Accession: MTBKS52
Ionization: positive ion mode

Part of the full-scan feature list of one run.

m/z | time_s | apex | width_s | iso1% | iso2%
149.954 | 4 | 1.7e1 | 6 | - | -
186.958 | 5 | 4.4e1 | 5 | - | -
129.036 | 5 | 6.2e0 | 5 | - | -
158.016 | 5 | 1.5e1 | 4 | - | -
102.016 | 5 | 1.0e1 | 4 | - | -
112.952 | 5 | 4.1e0 | 4 | - | -
172.002 | 6 | 6.6e0 | 4 | - | -
102.081 | 6 | 4.1e0 | 4 | - | -
148.963 | 6 | 4.1e0 | 3 | - | -
193.929 | 6 | 1.6e1 | 6 | - | -
101.970 | 6 | 3.5e0 | 3 | - | -
153.971 | 8 | 3.0e0 | 5 | - | -
159.965 | 9 | 1.8e1 | 5 | - | -
184.976 | 9 | 1.8e1 | 4 | - | -
179.095 | 10 | 5.1e0 | 3 | - | -
129.040 | 11 | 1.0e1 | 7 | - | -
142.954 | 11 | 1.5e1 | 4 | - | -
117.936 | 12 | 1.6e1 | 9 | - | -
101.061 | 13 | 6.1e0 | 6 | - | -
100.502 | 13 | 4.1e0 | 6 | - | -
207.006 | 13 | 3.0e0 | 5 | - | -
142.965 | 14 | 1.4e1 | 4 | - | -
111.970 | 14 | 3.0e0 | 3 | - | -
169.959 | 14 | 3.0e0 | 4 | - | -
193.938 | 15 | 9.1e0 | 6 | - | -
119.060 | 15 | 7.1e0 | 3 | - | -
116.968 | 15 | 5.1e0 | 3 | - | -
453.750 | 15 | 3.0e0 | 3 | - | -
370.851 | 16 | 3.0e0 | 3 | - | -
130.013 | 16 | 1.5e1 | 5 | - | -
142.522 | 17 | 3.0e0 | 4 | - | -
159.973 | 17 | 1.8e1 | 6 | - | -
128.953 | 18 | 2.8e1 | 3 | - | -
114.965 | 18 | 9.1e0 | 3 | - | -
153.949 | 18 | 8.1e0 | 3 | - | -
140.989 | 18 | 8.1e0 | 5 | - | -
107.954 | 18 | 1.1e1 | 3 | - | -
115.973 | 18 | 4.1e0 | 5 | - | -
125.981 | 18 | 4.1e0 | 8 | - | -
130.973 | 19 | 6.7e1 | 5 | - | -
195.909 | 19 | 5.1e0 | 3 | - | -
118.960 | 20 | 5.1e0 | 3 | - | -
113.964 | 21 | 2.4e1 | 6 | - | -
101.055 | 21 | 5.3e0 | 5 | - | -
184.987 | 22 | 1.3e1 | 4 | - | -
102.087 | 22 | 6.1e0 | 3 | - | -
114.079 | 23 | 5.1e0 | 6 | - | -
102.034 | 23 | 4.1e0 | 4 | - | -
143.953 | 24 | 2.8e1 | 5 | - | -
185.920 | 24 | 3.0e0 | 3 | - | -
158.009 | 24 | 1.4e1 | 7 | - | -
107.950 | 24 | 7.1e0 | 5 | - | -
130.968 | 25 | 7.0e1 | 4 | - | -
118.941 | 25 | 1.2e1 | 6 | - | -
147.046 | 25 | 6.1e0 | 3 | - | -
125.958 | 25 | 5.1e0 | 3 | - | -
137.059 | 25 | 2.0e0 | 4 | - | -
141.002 | 25 | 9.3e0 | 5 | - | -
157.038 | 25 | 9.1e0 | 4 | - | -
119.060 | 25 | 7.1e0 | 6 | - | -
139.956 | 26 | 1.2e1 | 5 | - | -
495.708 | 27 | 2.0e0 | 4 | - | -
112.014 | 28 | 4.1e0 | 2 | - | -
336.853 | 28 | 4.1e0 | 7 | - | -
112.960 | 28 | 1.0e1 | 4 | - | -
128.950 | 30 | 2.2e1 | 5 | - | -
339.849 | 30 | 3.0e0 | 5 | - | -
186.962 | 31 | 4.7e1 | 6 | - | -
113.964 | 31 | 2.8e1 | 3 | - | -
101.042 | 31 | 7.1e0 | 3 | - | -
193.908 | 31 | 1.1e1 | 4 | - | -
130.967 | 32 | 5.6e1 | 8 | - | -
500.750 | 32 | 3.0e0 | 3 | - | -
145.933 | 32 | 2.0e1 | 3 | - | -
111.968 | 32 | 5.7e0 | 4 | - | -
145.964 | 33 | 1.1e1 | 5 | - | -
193.914 | 35 | 7.5e0 | 3 | - | -
102.100 | 35 | 6.1e0 | 4 | - | -
141.862 | 36 | 4.1e0 | 3 | - | -
139.965 | 36 | 1.6e1 | 6 | - | -
129.033 | 36 | 8.5e0 | 4 | - | -
102.019 | 37 | 1.0e1 | 4 | - | -
100.508 | 37 | 3.0e0 | 7 | - | -
128.954 | 38 | 1.9e1 | 4 | - | -
147.942 | 39 | 3.0e0 | 3 | - | -
130.021 | 42 | 3.9e1 | 4 | - | -
213.919 | 42 | 8.2e1 | 3 | - | -
112.971 | 42 | 6.0e1 | 5 | - | -
129.039 | 42 | 5.8e1 | 4 | - | -
133.002 | 43 | 5.5e1 | 4 | - | -
557.832 | 43 | 2.0e1 | 3 | - | -
117.942 | 43 | 2.0e1 | 3 | - | -
327.898 | 44 | 2.5e1 | 3 | - | -
133.062 | 50 | 8.7e1 | 3 | - | -
131.046 | 51 | 2.5e1 | 3 | - | -
118.089 | 52 | 6.3e1 | 2 | - | -
202.955 | 52 | 5.7e1 | 4 | - | -
130.972 | 54 | 1.8e1 | 3 | - | -
713.205 | 57 | 7.2e1 | 4 | - | -
503.200 | 57 | 7.2e1 | 4 | - | -
558.081 | 57 | 6.7e1 | 3 | - | -
836.129 | 58 | 8.9e1 | 4 | - | -
1179.223 | 58 | 2.7e1 | 4 | - | -
104.107 | 59 | 2.4e1 | 3 | - | -
531.065 | 60 | 5.7e1 | 6 | - | -
495.015 | 60 | 5.0e1 | 3 | - | -
553.105 | 60 | 1.6e1 | 5 | - | -
397.039 | 60 | 2.5e1 | 5 | - | -
210.948 | 62 | 1.4e1 | 6 | - | -
174.880 | 63 | 1.2e1 | 5 | - | -
148.066 | 63 | 8.1e1 | 7 | - | -
184.065 | 63 | 8.9e0 | 5 | - | -
141.019 | 64 | 3.8e1 | 3 | - | -
113.960 | 64 | 1.1e1 | 6 | - | -
376.071 | 64 | 9.3e0 | 5 | - | -
138.052 | 64 | 9.1e0 | 6 | - | -
322.965 | 65 | 4.2e1 | 5 | - | -
134.041 | 65 | 1.6e1 | 5 | - | -
404.994 | 65 | 6.2e0 | 2 | - | -
334.982 | 66 | 1.6e1 | 5 | - | -
328.969 | 67 | 5.1e0 | 4 | - | -
130.057 | 67 | 3.1e1 | 4 | - | -
185.017 | 70 | 2.3e1 | 3 | - | -
104.107 | 70 | 2.1e1 | 4 | - | -
271.973 | 71 | 1.2e1 | 5 | - | -
113.022 | 72 | 1.5e1 | 4 | - | -
245.098 | 72 | 7.1e0 | 5 | - | -
145.053 | 73 | 6.1e0 | 4 | - | -
142.966 | 73 | 6.9e0 | 3 | - | -
115.031 | 74 | 7.8e0 | 3 | - | -
365.104 | 74 | 7.4e1 | 8 | - | -
382.060 | 74 | 1.6e1 | 4 | - | -
148.060 | 75 | 3.6e1 | 5 | - | -
149.946 | 75 | 6.1e0 | 4 | - | -
433.030 | 76 | 1.0e1 | 4 | - | -
490.215 | 76 | 8.1e0 | 4 | - | -
128.953 | 77 | 2.3e1 | 6 | - | -
373.981 | 77 | 5.1e0 | 4 | - | -
127.044 | 77 | 1.3e1 | 3 | - | -
111.035 | 78 | 2.5e1 | 8 | - | -
130.050 | 78 | 1.5e1 | 7 | - | -
101.045 | 78 | 1.5e1 | 6 | - | -
313.078 | 78 | 5.1e0 | 3 | - | -
148.065 | 80 | 3.4e1 | 5 | - | -
130.972 | 80 | 3.2e1 | 5 | - | -
114.990 | 80 | 8.2e0 | 7 | - | -
158.963 | 80 | 5.8e1 | 3 | - | -
143.959 | 81 | 1.5e1 | 4 | - | -
113.967 | 82 | 2.0e1 | 6 | - | -
113.020 | 82 | 1.4e1 | 4 | - | -
177.036 | 82 | 6.1e0 | 5 | - | -
158.966 | 83 | 7.4e1 | 10 | - | -
134.048 | 83 | 1.1e1 | 4 | - | -
142.960 | 83 | 1.0e1 | 3 | - | -
303.959 | 83 | 1.0e1 | 6 | - | -
139.017 | 84 | 1.5e1 | 4 | - | -
130.969 | 85 | 3.8e1 | 3 | - | -
157.997 | 86 | 7.1e0 | 7 | - | -
119.059 | 86 | 5.1e0 | 3 | - | -
104.052 | 86 | 2.1e1 | 5 | - | -
139.031 | 86 | 1.3e1 | 5 | - | -
114.974 | 87 | 1.7e1 | 4 | - | -
113.023 | 89 | 5.4e1 | 5 | - | -
125.022 | 89 | 2.4e1 | 4 | - | -
405.979 | 89 | 3.9e1 | 4 | - | -
396.030 | 89 | 1.1e1 | 4 | - | -
119.053 | 90 | 6.1e0 | 2 | - | -
118.084 | 90 | 6.1e0 | 3 | - | -
111.013 | 90 | 7.0e1 | 5 | - | -
287.991 | 90 | 5.2e1 | 5 | - | -
232.997 | 90 | 1.3e1 | 4 | - | -
170.015 | 90 | 8.1e0 | 4 | - | -
112.010 | 90 | 6.1e0 | 5 | - | -
447.953 | 91 | 6.1e0 | 5 | - | -
128.953 | 94 | 2.2e1 | 6 | - | -
102.017 | 94 | 8.0e0 | 6 | - | -
130.049 | 95 | 4.6e1 | 5 | - | -
113.966 | 95 | 2.4e1 | 5 | - | -
139.959 | 95 | 6.1e0 | 5 | - | -
119.057 | 96 | 6.1e0 | 7 | - | -
149.952 | 97 | 1.4e1 | 5 | - | -
308.101 | 98 | 1.4e1 | 5 | - | -
101.044 | 98 | 1.0e1 | 5 | - | -
135.944 | 98 | 4.1e0 | 4 | - | -
365.106 | 99 | 1.8e1 | 5 | - | -
193.936 | 99 | 1.3e1 | 5 | - | -
134.038 | 100 | 5.1e0 | 5 | - | -
145.946 | 100 | 2.0e1 | 5 | - | -
145.966 | 104 | 9.8e0 | 7 | - | -
149.952 | 104 | 7.4e0 | 5 | - | -
127.033 | 104 | 5.1e0 | 3 | - | -
112.970 | 105 | 6.1e0 | 5 | - | -
117.935 | 105 | 1.5e1 | 3 | - | -
643.156 | 105 | 1.0e1 | 3 | - | -
130.050 | 106 | 1.8e1 | 3 | - | -
129.033 | 106 | 1.2e1 | 3 | - | -
119.048 | 106 | 1.0e1 | 5 | - | -
165.052 | 106 | 5.1e0 | 6 | - | -
143.962 | 107 | 2.5e1 | 5 | - | -
145.951 | 107 | 1.4e1 | 4 | - | -
